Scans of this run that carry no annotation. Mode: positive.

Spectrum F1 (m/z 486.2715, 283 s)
292.9018 100, 332.8653 79, 350.8798 127, 368.8884 437, 386.8966 125, 392.8326 104, 410.8464 152, 428.8552 597, 429.8508 73, 446.8648 494, 447.8684 106, 464.8762 95, 484.2566 166, 486.2740 999

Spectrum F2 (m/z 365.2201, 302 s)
195.1151 117, 351.8855 50, 363.2086 48, 365.2199 999

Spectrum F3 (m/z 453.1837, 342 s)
107.0860 50, 119.0837 214, 120.0890 37, 161.0161 45, 206.0368 73, 210.0371 31, 219.0429 40, 237.0484 34, 240.0464 80, 258.9846 33, 298.0807 42, 319.0861 111, 386.1251 77, 453.1847 999

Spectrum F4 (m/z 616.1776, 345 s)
498.1483 9, 543.1510 6, 555.1691 21, 556.1746 8, 557.1644 293, 558.1665 108, 559.1708 23, 614.1828 73, 616.1774 999

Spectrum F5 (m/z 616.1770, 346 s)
498.1502 11, 540.0055 7, 543.1447 7, 555.1674 25, 556.1721 10, 557.1639 335, 558.1661 117, 559.1718 25, 614.1822 70, 616.1774 999

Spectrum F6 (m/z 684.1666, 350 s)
437.1951 55, 521.1415 453, 522.1420 197, 539.1473 111, 594.1714 305, 595.1760 131, 612.1771 142, 638.1514 86, 654.1896 75, 656.1713 999, 657.1729 361, 658.1821 92, 680.4606 134, 681.4637 133

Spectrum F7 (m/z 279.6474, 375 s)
104.1073 446, 124.9979 155, 131.0006 208, 136.9310 409, 149.0149 191, 154.9414 559, 172.9517 373, 180.9572 210, 184.0729 999, 190.9634 316, 198.9662 193, 210.9674 165, 216.9782 212, 228.9774 293

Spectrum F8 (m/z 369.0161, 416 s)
84.9592 44, 184.0764 39, 239.1323 98, 257.1420 221, 258.1427 52, 275.1537 999, 276.1598 125, 277.1513 34, 283.2622 58, 293.1617 270, 311.1732 34

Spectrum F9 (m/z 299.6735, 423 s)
104.1068 547, 131.0011 199, 136.9296 246, 149.0119 222, 154.9424 458, 172.9515 369, 184.0727 999, 194.9115 220, 198.9686 258, 216.9781 247, 228.9785 357, 230.9273 375, 248.9414 295, 266.9527 336

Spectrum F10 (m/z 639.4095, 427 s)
184.0723 144, 455.3405 25, 480.8136 14, 639.4075 999

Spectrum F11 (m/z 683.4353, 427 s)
146.9827 33, 184.0730 129, 456.8242 36, 546.3516 46, 683.4350 999

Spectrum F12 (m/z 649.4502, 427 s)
184.0735 185, 458.8228 17, 590.1566 17, 603.1702 21, 618.1556 26, 629.1819 19, 633.1824 38, 647.2028 45, 647.6906 51, 649.4500 999

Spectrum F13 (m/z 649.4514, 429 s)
184.0723 571, 185.0776 40, 509.3925 67, 590.1722 44, 618.1591 43, 619.1636 37, 633.1809 76, 646.3955 53, 646.6931 62, 647.1971 194, 647.7040 153, 649.4501 999

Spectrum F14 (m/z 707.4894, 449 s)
104.1062 13, 125.0010 15, 184.0729 999, 185.0754 141, 186.0762 21, 311.2933 17, 504.2702 12, 707.4913 420

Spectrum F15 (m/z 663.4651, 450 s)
184.0711 152, 663.4656 999

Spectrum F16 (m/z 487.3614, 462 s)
180.9576 55, 198.9698 60, 258.0366 41, 264.2697 72, 362.2607 165, 362.7693 73, 371.2622 206, 371.7635 59, 380.2605 49, 380.7739 55, 467.1708 41, 485.1090 85, 487.3608 999

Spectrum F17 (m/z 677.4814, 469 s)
86.0958 17, 184.0729 489, 185.0788 39, 677.4821 999

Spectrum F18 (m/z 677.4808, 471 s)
184.0735 922, 185.0749 65, 535.4000 53, 677.4814 999

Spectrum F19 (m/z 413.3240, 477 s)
162.9458 44, 180.9559 86, 184.0743 63, 198.9668 51, 216.9758 116, 240.0300 35, 258.0410 87, 261.1581 39, 264.2686 131, 337.2037 26, 362.2606 114, 371.2652 153, 371.7646 70, 413.3234 999

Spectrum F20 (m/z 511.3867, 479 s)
180.9583 93, 198.9665 118, 216.9771 106, 258.0408 205, 264.2693 289, 362.2614 610, 362.7626 263, 371.2638 999, 371.7681 504, 372.2679 126, 380.2703 404, 380.7740 201, 389.2767 89, 508.5847 100

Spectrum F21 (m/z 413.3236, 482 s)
162.9466 92, 180.9568 80, 184.0747 64, 198.9689 88, 216.9829 82, 258.0426 60, 264.2699 139, 337.2086 61, 362.2595 139, 362.7589 68, 371.2648 219, 371.7700 71, 380.2695 67, 413.3237 999

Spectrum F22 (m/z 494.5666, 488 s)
90.9764 32, 184.0719 24, 363.1722 46, 380.2821 24, 441.2130 32, 494.5656 999

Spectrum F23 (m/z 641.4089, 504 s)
90.9791 23, 184.0736 36, 371.2673 33, 505.2723 28, 639.3931 217, 641.4095 999

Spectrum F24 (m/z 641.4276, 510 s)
184.0714 33, 371.2684 28, 639.3973 81, 641.4348 999

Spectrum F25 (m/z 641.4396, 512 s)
184.0747 38, 283.2620 30, 505.2780 29, 621.4178 30, 639.4068 64, 641.4338 999

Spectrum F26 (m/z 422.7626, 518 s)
86.0957 111, 125.0003 162, 163.0136 183, 184.0736 183, 222.9071 90, 240.9161 213, 313.2104 66, 331.2156 160, 367.1939 999, 368.1974 274, 369.1987 81, 371.1899 68, 385.2034 163, 419.2558 94

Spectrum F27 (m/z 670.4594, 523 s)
283.2631 932, 284.2653 175, 285.2351 23, 311.2497 34, 311.2938 999, 312.3004 197, 313.2994 21, 668.6213 425, 670.4578 785

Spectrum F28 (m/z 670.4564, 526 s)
184.0725 24, 283.2632 999, 284.2661 163, 311.2020 16, 311.2954 963, 312.2975 166, 313.2981 21, 668.6197 420, 670.4572 704

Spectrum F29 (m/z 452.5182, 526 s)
198.9639 35, 452.5201 999

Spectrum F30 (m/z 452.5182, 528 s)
184.0732 54, 198.9611 43, 452.5179 999

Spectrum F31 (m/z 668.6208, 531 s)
184.0746 20, 283.2641 925, 284.2674 197, 285.2690 16, 311.2310 20, 311.2944 999, 312.2993 276, 313.3025 29, 665.4307 27, 668.6186 449

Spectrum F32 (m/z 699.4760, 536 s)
124.9984 28, 184.0725 999, 185.0783 22, 226.9525 24, 311.2943 523, 312.2964 103, 313.2948 17, 337.2729 45, 364.2625 17, 559.5218 18, 664.4410 22, 696.6510 101, 697.6533 66, 699.4796 509

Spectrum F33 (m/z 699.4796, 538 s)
86.0961 18, 117.0933 18, 158.9650 23, 184.0729 999, 185.0767 35, 226.9512 45, 311.2943 646, 312.2973 107, 313.2961 32, 337.2740 93, 696.6503 124, 697.6566 104, 699.4767 538

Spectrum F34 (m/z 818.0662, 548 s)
146.9812 548, 184.0734 999, 621.4860 313, 622.4887 139, 647.4998 232, 648.5002 113, 673.5139 115, 745.4788 297, 754.5408 183, 771.4919 262, 772.5017 192, 804.5519 409, 805.5544 171, 814.5540 112

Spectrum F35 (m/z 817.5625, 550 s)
86.0968 160, 146.9811 452, 164.0073 146, 184.0734 999, 621.4861 401, 622.4915 142, 647.5020 367, 673.5186 185, 745.4788 269, 771.4963 403, 772.4967 150, 804.5545 448, 805.5500 272, 814.5430 146

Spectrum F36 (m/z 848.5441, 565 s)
86.0966 57, 146.9810 267, 184.0744 46, 575.5057 108, 576.5107 60, 597.4843 242, 598.4868 90, 721.4789 335, 722.4839 149, 723.4874 42, 780.5540 999, 781.5547 435, 782.5631 104, 848.5419 36

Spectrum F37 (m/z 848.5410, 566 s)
86.0967 43, 146.9813 320, 184.0726 32, 575.5084 67, 576.5084 37, 597.4851 205, 598.4867 82, 721.4779 297, 722.4835 187, 723.4859 38, 780.5532 999, 781.5543 472, 782.5602 93, 783.5714 29

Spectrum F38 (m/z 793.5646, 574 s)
120.9665 164, 146.9814 459, 164.0079 428, 184.0728 999, 597.4852 139, 627.5364 158, 649.5173 436, 650.5187 201, 651.5263 150, 747.4948 292, 748.4921 163, 780.5523 282, 790.5353 418, 791.5399 268

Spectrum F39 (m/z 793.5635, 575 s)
120.9657 126, 146.9811 431, 164.0077 318, 184.0728 999, 597.4861 124, 627.5330 171, 649.5198 393, 650.5208 238, 747.4971 317, 748.4998 161, 780.5522 274, 781.5557 169, 790.5401 340, 791.5399 265

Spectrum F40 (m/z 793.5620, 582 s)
120.9665 208, 146.9815 369, 164.0078 352, 184.0730 999, 597.4858 151, 649.5186 410, 650.5172 175, 653.5480 146, 721.4777 148, 747.4926 344, 748.4963 194, 780.5571 300, 790.5344 370, 791.5388 220

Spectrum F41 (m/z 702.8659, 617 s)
90.9760 59, 158.9645 230, 184.0737 128, 226.9508 999, 362.9284 38, 430.9261 44, 698.9848 44, 699.4968 133, 699.9962 50, 700.4951 41

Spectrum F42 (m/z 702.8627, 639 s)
90.9773 66, 158.9635 216, 184.0726 63, 226.9512 999, 227.9552 53, 265.9589 36, 294.9381 64, 362.9241 102, 430.9139 47, 678.4648 19

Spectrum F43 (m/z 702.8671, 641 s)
90.9762 107, 158.9630 238, 184.0732 28, 226.9511 999, 227.9570 31, 228.9561 33, 265.9624 48, 294.9349 74, 362.9273 140, 430.9162 77

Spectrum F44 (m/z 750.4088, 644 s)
90.9785 15, 158.9626 11, 226.9508 39, 361.2733 33, 362.2747 13, 392.2913 11, 693.3542 14, 709.3808 999, 710.3844 437, 711.3817 501, 712.2949 10, 712.3825 135, 713.3949 25

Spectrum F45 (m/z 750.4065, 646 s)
226.9504 15, 361.2761 14, 693.3475 12, 709.2286 12, 709.3818 999, 710.3854 483, 711.3811 500, 712.3821 156, 713.3818 24, 750.4093 11

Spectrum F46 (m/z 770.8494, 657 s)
90.9769 77, 129.9882 41, 158.9644 203, 164.0083 47, 184.0739 74, 226.9191 54, 226.9512 999, 227.9544 54, 265.9647 52, 294.9391 71, 362.9265 166, 430.9151 135, 498.9007 36, 768.5457 27

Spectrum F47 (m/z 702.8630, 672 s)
90.9766 104, 129.9875 31, 158.9636 216, 184.0708 14, 226.9509 999, 227.9545 40, 228.9589 21, 265.9608 25, 294.9374 54, 339.2874 13, 362.9264 142, 363.9312 14, 430.9141 50, 631.4250 12

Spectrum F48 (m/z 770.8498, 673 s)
90.9758 41, 129.9864 20, 158.9641 175, 164.0075 20, 184.0721 58, 226.9512 999, 227.9526 17, 265.9650 47, 294.9387 68, 362.9264 220, 385.2755 17, 430.9126 112, 727.4735 38, 731.4802 21

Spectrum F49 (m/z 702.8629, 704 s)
90.9764 92, 129.9872 21, 158.9643 311, 197.9762 13, 226.9065 21, 226.9514 999, 227.9545 39, 265.9627 39, 294.9374 39, 339.2893 15, 362.9250 105, 363.9310 15, 430.9174 33

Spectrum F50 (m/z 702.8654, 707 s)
90.9751 55, 158.9639 283, 159.9701 14, 197.9746 13, 226.9513 999, 227.9541 67, 228.9541 20, 265.9611 21, 294.9383 51, 362.9276 171, 363.9293 13, 430.9157 62, 431.9204 10

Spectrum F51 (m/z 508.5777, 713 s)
129.9895 117, 508.5787 999

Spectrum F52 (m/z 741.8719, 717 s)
90.9778 112, 129.9873 209, 158.9641 307, 197.9732 187, 198.9583 65, 226.9519 917, 227.9563 95, 265.9618 999, 266.9647 68, 333.9511 65, 362.9256 80, 401.9372 172, 430.9132 67, 603.5446 70

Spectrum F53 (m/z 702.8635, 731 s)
90.9771 60, 158.9637 231, 226.9515 999, 227.9561 42, 228.9574 11, 294.9387 41, 362.9274 159, 430.9166 62, 565.1271 10

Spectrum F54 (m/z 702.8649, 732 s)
90.9764 75, 158.9642 242, 184.0734 31, 226.9510 999, 227.9550 38, 228.9562 14, 294.9393 50, 362.9264 147, 363.9312 15, 430.9141 70

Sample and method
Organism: Mus musculus
Mass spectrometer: impact
Preparation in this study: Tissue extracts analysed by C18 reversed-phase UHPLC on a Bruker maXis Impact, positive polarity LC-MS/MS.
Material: uterus
Treatment: Candida colonization
Method: C18 RP-UHPLC positive maXis Impact
